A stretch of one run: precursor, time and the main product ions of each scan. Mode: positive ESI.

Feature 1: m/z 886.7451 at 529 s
886.7402 (57), 851.7094 (100), 833.7035 (4), 597.4858 (9), 595.4725 (6), 573.4857 (11), 571.4696 (5)

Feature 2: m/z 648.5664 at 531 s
648.5711 (48), 631.5452 (12), 631.5240 (6), 630.6165 (8), 613.6046 (22), 529.4656 (7), 473.3979 (8), 369.3535 (100), 367.3362 (9), 247.2475 (4), 243.2184 (5), 203.1787 (4), 203.1073 (4), 161.0970 (5)

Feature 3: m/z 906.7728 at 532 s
906.7709 (100), 889.7226 (2), 871.7364 (40), 853.7227 (10), 771.6437 (4), 747.6110 (13), 633.5052 (2), 615.4973 (38), 589.4805 (27), 577.5182 (37), 533.4185 (8), 507.4037 (7), 493.3875 (6), 491.3724 (6), 467.3724 (5), 277.2165 (5)

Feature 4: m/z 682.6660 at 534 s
682.6656 (100), 665.4543 (4), 664.6508 (55), 646.6533 (2), 577.5144 (9), 409.3276 (7), 385.3450 (3), 383.3132 (7), 369.3519 (8), 367.3376 (3), 318.3005 (2), 300.2896 (3), 282.2756 (3), 264.2682 (4)

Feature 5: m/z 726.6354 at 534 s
726.6318 (64), 691.6006 (15), 677.5471 (6), 397.3817 (100), 371.3564 (5), 370.3541 (7), 369.3502 (30), 358.2043 (7), 357.2032 (9), 295.2260 (7)

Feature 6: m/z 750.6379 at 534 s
750.6358 (87), 733.6066 (4), 715.6005 (14), 397.3833 (100), 370.3561 (5), 369.3512 (16), 319.2272 (8), 301.2142 (5)

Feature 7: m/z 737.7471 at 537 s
737.7463 (100), 702.5878 (3), 684.5818 (2), 650.6411 (9), 632.6319 (22), 614.6161 (2), 384.3696 (22), 383.3671 (16), 370.3544 (5), 369.3517 (4), 264.2698 (3), 88.1135 (36)

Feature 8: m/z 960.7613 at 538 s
960.7476 (100), 943.7277 (7), 925.7243 (33), 645.4885 (4), 625.5159 (4), 623.4999 (9), 621.4885 (4), 613.4772 (1), 599.5008 (12), 337.2735 (1)

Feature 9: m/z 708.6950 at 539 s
708.6939 (100), 706.4304 (1), 691.6147 (1), 691.5921 (1), 690.5952 (2), 673.6498 (1), 673.5761 (1), 632.6505 (2), 632.6187 (2), 614.5991 (1), 603.5316 (2), 577.5038 (1), 575.5001 (1), 435.3564 (1), 411.3718 (1), 411.3477 (2), 409.3309 (5), 407.3156 (1), 387.3651 (1), 386.3509 (2), 381.3672 (1), 381.3420 (1), 372.3613 (1), 371.3588 (2), 370.3516 (3), 369.3435 (12), 368.3391 (13), 367.3341 (5), 339.1898 (1), 293.2083 (1), 264.2763 (1), 247.2383 (1), 215.1875 (1), 133.0995 (1), 88.1137 (1), 59.0622 (12)

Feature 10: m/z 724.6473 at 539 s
707.5923 (11), 689.5822 (10), 671.5718 (4), 397.3831 (15), 371.3594 (11), 370.3554 (13), 369.3515 (100)

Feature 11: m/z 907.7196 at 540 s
890.7415 (27), 872.7354 (95), 854.7299 (29), 790.6574 (6), 772.6526 (5), 748.6160 (5), 634.5009 (45), 633.4982 (44), 632.4937 (19), 616.4991 (68), 615.4965 (26), 608.4863 (27), 607.4799 (30), 606.4779 (19), 590.4835 (34), 589.4812 (19), 580.5273 (14), 579.5253 (19), 578.5215 (100), 577.5167 (47), 534.4213 (29), 533.4183 (23), 508.4072 (19), 507.4015 (15), 494.3912 (27), 493.3865 (25), 468.3744 (16), 467.3693 (12), 295.2188 (5), 294.2157 (6), 293.2107 (6), 277.2168 (9)

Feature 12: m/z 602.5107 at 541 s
602.5140 (100), 427.2977 (4), 88.1137 (21), 71.0875 (2)

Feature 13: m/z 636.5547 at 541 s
636.5513 (27), 618.6437 (6), 618.6033 (9), 546.4611 (13), 545.4634 (27), 529.4603 (100), 527.4354 (7), 517.4584 (4), 487.4292 (13), 473.3979 (45), 370.3531 (16), 369.3556 (27), 276.1739 (23), 275.1648 (10), 261.1560 (6), 259.1601 (6), 247.1605 (6), 219.0998 (5), 203.1054 (30), 161.0954 (25)

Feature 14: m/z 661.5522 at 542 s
661.5516 (100), 647.4597 (18), 643.4944 (3), 626.6091 (16), 441.2924 (4), 383.3282 (43), 381.3146 (18), 369.3513 (82), 367.3324 (5), 233.2294 (4)

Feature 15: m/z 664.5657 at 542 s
664.5693 (10), 647.5372 (26), 646.6477 (100), 628.6382 (9), 369.3515 (51), 282.2807 (6), 279.1948 (23), 264.2687 (33)

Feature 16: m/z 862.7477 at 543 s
862.7474 (65), 845.7109 (12), 827.7094 (100), 809.6940 (7), 599.5038 (7), 573.4861 (13), 571.4715 (16), 549.4875 (19), 545.4597 (4), 261.2218 (7)

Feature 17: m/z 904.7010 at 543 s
887.7314 (22), 869.7214 (10), 631.4924 (100), 605.4772 (68), 577.5181 (57), 293.2121 (17)

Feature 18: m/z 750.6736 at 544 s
715.6003 (7), 709.3752 (37), 701.5447 (5), 397.3813 (100), 369.3501 (16), 88.1132 (8)

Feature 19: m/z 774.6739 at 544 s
772.1967 (8), 757.6256 (6), 757.5712 (4), 756.6287 (10), 756.5629 (4), 756.5435 (8), 739.6136 (9), 716.5611 (5), 714.5903 (4), 714.5526 (4), 603.5098 (6), 474.3796 (8), 406.2943 (5), 397.3837 (26), 389.2505 (4), 369.3509 (42), 184.0734 (10), 147.1162 (7), 88.1133 (100)

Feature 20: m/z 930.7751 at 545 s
930.7723 (100), 913.7440 (18), 895.7336 (12), 657.5016 (5), 633.5059 (13), 631.4905 (91), 629.4747 (20), 603.5323 (41), 577.5162 (16), 293.2108 (13)

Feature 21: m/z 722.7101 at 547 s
722.7095 (27), 705.5752 (17), 687.5654 (9), 371.3590 (23), 370.3532 (36), 369.3524 (100), 367.3377 (6), 337.2381 (6), 319.2255 (6), 161.1316 (5), 59.0630 (10)

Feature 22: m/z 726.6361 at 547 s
726.6275 (57), 709.6081 (4), 691.6035 (12), 673.5857 (5), 399.3875 (10), 398.3868 (16), 397.3819 (100), 369.3505 (35), 295.2244 (4)

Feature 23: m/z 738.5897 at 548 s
721.5755 (6), 703.5449 (99), 401.3273 (9), 383.3671 (5), 371.3586 (5), 370.3582 (9), 369.3501 (100), 367.3367 (7), 335.2022 (9), 303.2326 (7), 301.2194 (7), 59.0637 (13)

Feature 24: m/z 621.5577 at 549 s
621.5569 (100), 603.6161 (4), 547.5762 (11), 432.3929 (2), 369.3476 (27), 367.3264 (9), 333.2809 (9), 291.2364 (4), 267.2131 (3), 261.2632 (1), 235.1677 (1), 231.2578 (9), 230.2485 (5), 221.1452 (2), 197.1291 (3), 189.1650 (4), 169.1008 (2), 151.1443 (3)

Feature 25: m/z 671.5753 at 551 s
671.5726 (56), 369.3507 (100), 367.3358 (9), 303.2319 (14), 243.2105 (4), 161.1326 (6), 147.1171 (5)

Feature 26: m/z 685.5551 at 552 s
685.5583 (75), 650.5891 (7), 411.3443 (4), 372.3650 (5), 371.3586 (8), 370.3547 (12), 369.3499 (100), 317.2099 (38), 299.1996 (4), 215.1796 (4), 161.1306 (4)

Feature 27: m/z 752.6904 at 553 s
752.6877 (100), 397.3914 (3), 370.3497 (1), 369.3571 (4), 366.1554 (2), 365.1488 (3), 88.1141 (30)

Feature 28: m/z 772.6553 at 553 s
772.6545 (100), 755.6114 (1), 754.5429 (1), 712.5695 (3), 695.5648 (1), 687.5666 (1), 685.5479 (3), 601.5140 (1), 451.3805 (2), 386.2313 (1), 370.3589 (1), 369.3547 (4), 367.3339 (1), 325.2046 (1), 317.2130 (1), 184.0737 (1), 125.0072 (1), 88.1138 (14), 59.0635 (2)

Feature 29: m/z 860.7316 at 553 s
860.7280 (72), 843.7035 (100), 615.4990 (15), 589.4812 (21), 587.4658 (32), 561.4491 (7), 549.4890 (19), 547.4701 (5), 277.2168 (11)

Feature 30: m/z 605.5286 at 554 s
605.5300 (100), 603.5817 (4), 569.4584 (3), 569.4386 (4), 477.3696 (2), 453.3718 (2), 369.3831 (2), 369.3530 (41), 367.3390 (4), 343.2594 (2), 303.2348 (6), 287.2641 (4), 275.2035 (2), 247.2430 (2), 237.1847 (10), 233.2215 (4), 219.1661 (2), 207.2111 (2), 183.1246 (3), 169.0990 (4), 163.1142 (2), 161.1452 (2), 147.1167 (4), 131.0824 (4), 95.0877 (2)

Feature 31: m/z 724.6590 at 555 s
711.5629 (11), 707.6097 (4), 707.5834 (10), 664.5634 (100), 397.3832 (11), 371.3599 (13), 370.3574 (17), 369.3492 (56), 339.2518 (5), 296.2213 (7), 88.1134 (47), 59.0630 (15)

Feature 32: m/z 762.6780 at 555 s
762.6671 (100), 760.1173 (1), 745.7460 (2), 745.6072 (1), 745.4531 (1), 744.6171 (2), 702.5870 (2), 702.5521 (2), 680.6229 (13), 370.3598 (1), 369.3497 (4), 184.0733 (20), 125.0025 (1), 102.1283 (7), 74.0990 (9), 59.0639 (2)

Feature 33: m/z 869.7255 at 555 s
869.7198 (100), 615.4952 (4), 613.4799 (51), 589.4808 (28), 587.4620 (3), 575.5002 (31), 277.2166 (14)

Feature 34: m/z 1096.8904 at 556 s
1096.8806 (24), 706.6118 (34), 671.5739 (52), 391.2840 (9), 369.3519 (100), 367.3367 (8), 303.2325 (7)

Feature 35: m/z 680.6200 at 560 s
680.6177 (100), 663.5674 (10), 663.4512 (3), 662.6698 (3), 645.5607 (1), 383.3308 (33), 369.3513 (22), 365.3205 (3), 295.2273 (3)

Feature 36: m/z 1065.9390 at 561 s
1065.9292 (38), 675.6604 (27), 640.6293 (66), 401.1928 (9), 391.2842 (100), 369.3469 (4), 360.3547 (4), 279.1585 (6), 149.0239 (10)

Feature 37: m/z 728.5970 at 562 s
728.5911 (33), 711.5672 (54), 369.3499 (100), 343.2278 (30)

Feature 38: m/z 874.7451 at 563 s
874.7393 (100), 857.7218 (74), 839.7275 (3), 787.5970 (3), 615.4976 (17), 601.5096 (4), 601.4794 (6), 589.4814 (5), 579.5297 (3), 577.4937 (5), 575.4656 (12), 563.5004 (7), 561.4828 (4), 369.3520 (4), 277.2153 (4), 184.0729 (4)

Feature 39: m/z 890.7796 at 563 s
890.7734 (50), 873.7421 (29), 855.7400 (100), 837.7299 (9), 617.5035 (10), 616.5005 (7), 599.5012 (26), 591.4902 (6), 577.5174 (28), 573.4858 (18), 261.2212 (7)

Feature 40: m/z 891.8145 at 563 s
874.7420 (15), 856.7420 (100), 838.7327 (8), 600.5045 (17), 599.5001 (8), 578.5192 (19), 577.5174 (10), 574.4878 (10), 573.4857 (5), 261.2212 (4)

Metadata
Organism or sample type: Rattus norvegicus
Feeding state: Fast
Material: plasma
Time: 52 weeks of diet
Genotype: low capacity runner
Treatment: ad libitum feeding
Method: reversed phase LC-QTOF
Dataset: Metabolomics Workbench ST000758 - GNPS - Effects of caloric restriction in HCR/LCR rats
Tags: Metabolomics Workbench, ST000758, MS analysis
